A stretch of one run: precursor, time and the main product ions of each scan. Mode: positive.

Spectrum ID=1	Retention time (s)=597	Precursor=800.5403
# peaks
800.5371: 100, 797.6068: 10
737.5032: 9, 679.4757: 9
621.4232: 9, 563.3736: 8
505.3262: 7, 447.2904: 10
175.1315: 7, 117.0881: 10

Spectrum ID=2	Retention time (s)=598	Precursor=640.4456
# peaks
640.4452: 100, 638.6388: 1
546.8729: 1, 311.2986: 3
283.2615: 2, 190.9003: 4
115.9627: 2

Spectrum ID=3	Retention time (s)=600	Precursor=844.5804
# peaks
844.9458: 2, 844.5836: 100
843.5690: 3

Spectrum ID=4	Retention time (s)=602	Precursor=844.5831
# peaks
844.5823: 100, 337.1056: 1

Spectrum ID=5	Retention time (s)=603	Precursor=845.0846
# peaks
845.0850: 100, 843.5734: 4
337.1140: 1, 284.8184: 1

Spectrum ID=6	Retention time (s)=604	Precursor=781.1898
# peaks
781.1896: 100, 725.8310: 4
725.4925: 2, 373.0995: 2
358.0637: 2, 357.0696: 5
356.0698: 4, 355.0666: 5
341.0141: 3, 223.0610: 2

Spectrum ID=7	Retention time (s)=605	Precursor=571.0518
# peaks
571.0522: 100, 569.4852: 5
284.8111: 4, 174.0705: 4
115.9631: 6

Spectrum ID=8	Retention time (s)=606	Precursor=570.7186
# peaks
570.7163: 100, 284.8121: 4
233.1108: 5

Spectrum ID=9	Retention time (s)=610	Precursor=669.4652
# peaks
669.4653: 100, 284.8128: 5

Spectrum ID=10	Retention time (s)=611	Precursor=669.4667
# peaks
669.4647: 100, 341.0182: 3
284.8098: 2

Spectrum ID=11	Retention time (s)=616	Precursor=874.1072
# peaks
874.1064: 100, 872.5941: 6
389.2494: 1, 190.9013: 2

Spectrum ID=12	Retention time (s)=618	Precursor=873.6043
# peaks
873.8861: 1, 873.8431: 1
873.6047: 100, 873.4342: 1
873.0917: 5, 872.6006: 4

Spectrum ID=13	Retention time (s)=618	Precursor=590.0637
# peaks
590.0609: 100, 511.2829: 2
365.1472: 2, 284.8128: 2
177.1276: 3, 174.0684: 4
142.9369: 11

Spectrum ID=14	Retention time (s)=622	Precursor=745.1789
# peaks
745.1771: 100, 190.9003: 4

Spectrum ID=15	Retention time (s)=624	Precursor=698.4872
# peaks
698.4862: 100, 190.9012: 3

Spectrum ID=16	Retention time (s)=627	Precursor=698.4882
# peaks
698.4880: 100, 223.0616: 3
190.8970: 4, 115.9615: 4

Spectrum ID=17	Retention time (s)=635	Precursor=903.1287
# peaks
903.1255: 100, 901.6155: 2
563.3818: 1, 190.8994: 1

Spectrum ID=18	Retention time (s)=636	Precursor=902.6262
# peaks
902.6226: 100, 737.5097: 1
389.2549: 1, 117.0893: 1

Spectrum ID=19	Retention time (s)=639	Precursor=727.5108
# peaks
727.5078: 100, 447.2943: 8
175.1313: 8, 166.1269: 7
137.1042: 6, 117.0905: 9
115.0742: 8, 108.0849: 11
99.0803: 8, 87.0422: 6

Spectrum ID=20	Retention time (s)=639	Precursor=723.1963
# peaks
721.1848: 33, 233.1737: 78
175.1317: 66, 157.1203: 43
117.0910: 100, 115.0734: 39
108.0855: 27, 87.0426: 35

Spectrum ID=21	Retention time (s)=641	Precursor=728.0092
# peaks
728.0098: 100, 621.4161: 8
447.2924: 8, 175.1315: 10
166.1270: 10, 157.1212: 9
137.1046: 10, 117.0895: 20
115.0742: 11, 99.0802: 8

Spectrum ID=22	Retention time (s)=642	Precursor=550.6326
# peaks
550.6310: 100, 548.0477: 6

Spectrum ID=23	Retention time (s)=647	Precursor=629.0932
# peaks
629.0928: 100, 621.4131: 2
467.8163: 1, 409.2638: 1
356.0700: 1, 355.0729: 1
299.0603: 1, 250.8622: 1
247.0461: 1, 115.0744: 1

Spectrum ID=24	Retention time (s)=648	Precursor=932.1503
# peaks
932.1480: 100, 930.6392: 2
679.4694: 2, 447.2836: 2
190.8974: 2

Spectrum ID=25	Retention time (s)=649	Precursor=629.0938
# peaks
629.0931: 100, 563.3730: 2
438.2859: 1, 356.0737: 1
355.0693: 3, 281.0553: 1
249.0620: 1, 157.1219: 1
117.9578: 1, 115.9633: 1

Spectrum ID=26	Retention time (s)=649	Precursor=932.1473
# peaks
932.1472: 100, 930.6392: 3
707.1672: 2

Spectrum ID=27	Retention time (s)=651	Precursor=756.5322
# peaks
756.5320: 100, 754.8395: 15
754.1819: 9, 496.3293: 12
467.3091: 11, 445.2802: 6
438.2842: 8, 380.2438: 6
186.1221: 6, 115.9645: 8

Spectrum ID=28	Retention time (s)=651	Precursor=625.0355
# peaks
623.0325: 18, 622.0292: 100
558.0167: 3, 541.0096: 2
540.0068: 11, 477.9892: 5
475.9945: 2, 455.9887: 2
413.9776: 2, 393.9703: 2

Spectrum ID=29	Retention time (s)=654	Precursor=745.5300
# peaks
389.2486: 43, 233.1701: 54
173.1530: 100, 117.0898: 96

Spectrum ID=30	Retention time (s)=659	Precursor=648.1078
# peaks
648.1064: 100, 337.1001: 3
174.0679: 2, 117.0903: 2
115.9626: 2

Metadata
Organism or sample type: Homo sapiens
Mass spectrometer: maXis
Run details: treatment: after probiotic supplement; material: vaginal swab; clinical group: pregnant; method: C18 RP-UHPLC, positive, Bruker maXis Impact
Study: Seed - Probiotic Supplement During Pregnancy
